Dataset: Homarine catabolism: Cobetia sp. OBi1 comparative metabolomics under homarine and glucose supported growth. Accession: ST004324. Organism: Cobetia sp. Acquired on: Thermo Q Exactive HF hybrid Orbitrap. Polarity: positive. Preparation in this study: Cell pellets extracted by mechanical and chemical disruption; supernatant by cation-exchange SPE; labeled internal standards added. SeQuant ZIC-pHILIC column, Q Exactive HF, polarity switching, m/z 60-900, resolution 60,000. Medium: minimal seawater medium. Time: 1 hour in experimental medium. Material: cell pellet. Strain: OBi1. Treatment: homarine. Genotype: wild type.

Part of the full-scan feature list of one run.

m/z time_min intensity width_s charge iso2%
198.085 11.76 4.2e4 12 - -
193.983 11.76 1.3e4 11 - -
232.019 11.77 4.2e4 11 - -
121.095 11.77 2.4e4 39 - -
242.035 11.77 9.8e3 10 - -
124.076 11.77 8.8e3 13 - -
370.963 11.77 8.6e3 10 - -
247.166 11.77 8.0e3 28 - -
82.014 11.77 7.8e3 10 - -
288.015 11.79 1.2e4 7 - -
230.916 11.79 7.6e3 9 - -
114.055 11.81 7.2e4 11 - -
233.113 11.81 5.6e4 14 - -
120.066 11.81 4.9e4 17 - -
142.050 11.81 4.3e4 11 - -
150.116 11.81 9.8e3 21 - -
352.181 11.81 9.4e3 7 - -
186.076 11.82 6.0e4 12 - -
205.082 11.82 5.4e4 11 - -
226.011 11.82 4.3e4 11 - -
302.064 11.82 1.9e4 10 - -
346.028 11.82 1.9e4 10 - -
424.005 11.82 1.5e4 9 - -
280.096 11.82 1.4e4 16 - -
235.131 11.82 1.1e4 11 - -
183.992 11.82 8.1e3 18 - -
324.046 11.84 7.1e4 12 - -
314.064 11.84 3.7e4 10 - -
263.013 11.84 3.2e4 13 - -
402.023 11.84 3.2e4 11 - -
88.022 11.84 2.7e4 13 - -
236.072 11.84 1.8e4 104 - -
188.948 11.84 1.3e4 38 - -
106.046 11.84 9.0e3 32 - -
192.087 11.84 7.9e3 8 - -
196.108 11.86 4.3e4 6 - -
413.041 11.86 1.6e4 13 - -
79.990 11.86 1.5e4 90 - -
243.027 11.86 1.1e4 12 - -
286.096 11.86 1.1e4 22 - -
333.097 11.86 1.1e4 12 - -
254.001 11.86 1.0e4 7 - -
316.188 11.86 1.0e4 26 - -
198.017 11.86 8.2e3 25 - -
214.006 11.86 8.2e3 7 - -
348.078 11.86 7.6e3 8 - -
308.056 11.88 2.3e4 12 - -
356.880 11.88 1.2e4 21 - -
357.046 11.88 9.4e3 16 - -
227.016 11.88 7.9e3 9 - -
278.995 11.89 2.2e4 26 - -
183.010 11.89 1.4e4 50 - -
193.095 11.89 9.4e3 88 - -
104.037 11.89 9.1e3 10 - -
262.140 11.89 8.9e3 10 - -
115.050 11.89 8.3e3 8 - -
193.134 11.89 8.1e3 6 - -
128.071 11.89 7.8e3 8 - -
552.871 11.91 1.1e4 38 - -
536.165 11.93 8.4e3 18 - -
145.097 11.93 7.6e3 9 - -
233.124 11.94 3.6e4 14 - -
278.903 11.94 2.6e4 21 - -
294.952 11.94 1.6e4 33 - -
249.064 11.94 9.2e3 20 - -
246.156 11.94 7.7e3 17 - -
294.962 11.96 2.6e4 12 - -
200.968 11.96 1.7e4 32 - -
299.943 11.96 1.1e4 11 - -
350.958 11.96 1.1e4 10 - -
217.107 11.96 8.9e3 28 - -
195.003 11.99 7.6e4 14 - -
272.980 11.99 5.8e4 13 - -
140.011 11.99 5.7e4 14 - -
250.998 11.99 4.4e4 11 - -
176.962 11.99 1.8e4 13 - -
214.984 11.99 1.5e4 42 - -
241.080 11.99 9.1e3 5 - -
120.972 11.99 8.5e3 15 - -
328.976 11.99 8.2e3 6 - -
216.985 12.01 4.3e4 14 - -
246.080 12.01 2.0e4 41 - -
208.935 12.03 1.8e4 39 - -
275.135 12.05 6.2e4 10 1 -
250.092 12.05 4.3e4 13 - -
269.111 12.05 2.5e4 8 - -
226.047 12.05 1.9e4 13 - -
204.979 12.05 7.8e3 9 - -
130.123 12.05 7.8e3 7 - -
189.005 12.06 3.6e4 13 - -
227.081 12.06 3.6e4 13 - -
193.008 12.06 3.3e4 8 - -
145.061 12.06 2.1e4 12 - -
182.997 12.06 1.5e4 10 - -
233.020 12.06 1.0e4 10 - -
220.133 12.06 9.0e3 38 - -
203.053 12.08 3.3e4 67 - -
211.038 12.08 1.9e4 11 - -
311.057 12.10 1.3e4 7 - -
178.972 12.10 1.0e4 8 - -
340.042 12.12 8.7e4 11 - -
162.998 12.12 7.2e4 9 - -
223.056 12.12 2.0e4 10 - -
362.024 12.12 1.8e4 12 - -
469.938 12.12 1.5e4 124 - -
307.032 12.12 1.3e4 7 - -
326.064 12.12 9.7e3 5 - -
133.063 12.12 9.4e3 21 - -
97.084 12.12 7.7e3 17 - -
195.013 12.15 7.2e4 10 - -
190.057 12.15 4.3e4 12 - -
220.083 12.15 2.0e4 11 - -
197.008 12.15 1.1e4 69 - -
222.022 12.15 1.1e4 11 - -
194.006 12.15 7.8e3 7 - -
127.025 12.17 8.4e4 10 - -
120.056 12.17 3.1e4 17 - -
84.056 12.17 3.0e4 22 - -
172.024 12.17 3.0e4 12 - -
184.980 12.17 2.2e4 14 - -
106.065 12.17 1.8e4 17 - -
232.968 12.17 1.5e4 10 - -
277.053 12.17 9.9e3 9 - -
96.056 12.19 5.0e4 16 - -
85.051 12.19 2.0e4 7 - -
144.081 12.19 1.9e4 11 - -
113.046 12.19 1.5e4 36 - -
97.051 12.19 1.3e4 19 - -
255.095 12.19 1.1e4 7 - -
215.988 12.19 1.0e4 8 - -
238.976 12.19 9.7e3 14 - -
86.097 12.20 3.7e4 100 - -
276.108 12.20 1.2e4 14 - -
73.085 12.20 9.7e3 70 - -
96.064 12.22 1.1e4 151 - -
156.138 12.22 9.1e3 18 - -
358.030 12.22 8.4e3 7 - -
270.965 12.22 8.2e3 5 - -
252.046 12.22 8.1e3 12 - -
180.087 12.24 7.1e4 14 1 -
95.050 12.24 3.3e4 190 - -
336.048 12.24 3.1e4 14 - -
608.089 12.24 2.5e4 10 - -
234.117 12.24 1.3e4 11 - -
325.043 12.24 1.3e4 8 - -
120.081 12.24 1.2e4 29 - -
288.290 12.24 1.0e4 34 - -
85.040 12.24 8.5e3 29 - -
492.324 12.24 8.2e3 40 - -
151.087 12.24 7.8e3 31 - -
150.091 12.24 7.6e3 26 - -
190.993 12.26 8.6e4 8 - -
625.115 12.26 1.5e4 9 - -
212.975 12.26 1.3e4 7 - -
630.070 12.26 1.1e4 11 - -
140.143 12.26 8.4e3 54 - -
214.970 12.26 8.3e3 7 - -
172.976 12.26 7.9e3 54 - -
296.031 12.28 3.3e4 11 - -
425.044 12.28 2.6e4 40 - -
300.985 12.28 1.6e4 7 - -
206.967 12.28 1.3e4 6 - -
370.963 12.28 1.0e4 76 - -
230.140 12.28 7.5e3 18 - -
251.051 12.28 7.5e3 6 - -
261.121 12.29 2.0e4 93 - -
545.150 12.29 1.5e4 8 - -
111.081 12.29 7.6e3 29 - -
82.066 12.31 8.2e3 12 - -
316.188 12.33 9.9e3 54 - -
119.084 12.33 8.2e3 23 - -
731.303 12.36 5.3e4 10 - -
726.347 12.36 2.8e4 10 - -
588.234 12.36 1.4e4 17 - -
477.103 12.36 1.3e4 13 - -
401.061 12.36 1.1e4 7 - -
649.108 12.36 1.1e4 14 - -
462.123 12.36 1.0e4 15 - -
170.027 12.36 8.0e3 21 - -
725.343 12.36 7.8e3 8 - -
730.299 12.38 1.5e4 8 - -
128.071 12.38 8.2e3 55 - -
393.120 12.40 4.9e4 15 - -
92.071 12.40 2.5e4 224 - -
435.105 12.40 1.5e4 16 - -
144.102 12.40 1.1e4 66 - -
400.221 12.40 8.3e3 9 - -
399.128 12.41 5.0e4 17 - -
461.128 12.41 4.7e4 17 - -
418.160 12.41 3.5e4 16 - -
371.187 12.41 2.5e4 12 - -
429.016 12.41 2.3e4 114 - -
379.150 12.41 1.8e4 15 - -
375.224 12.41 8.7e3 10 - -
103.123 12.43 1.8e4 98 - -
417.126 12.43 1.8e4 16 - -
260.151 12.43 8.3e3 22 - -
101.108 12.45 1.9e4 95 - -
483.110 12.45 1.3e4 19 - -
370.066 12.46 8.8e4 10 1 -
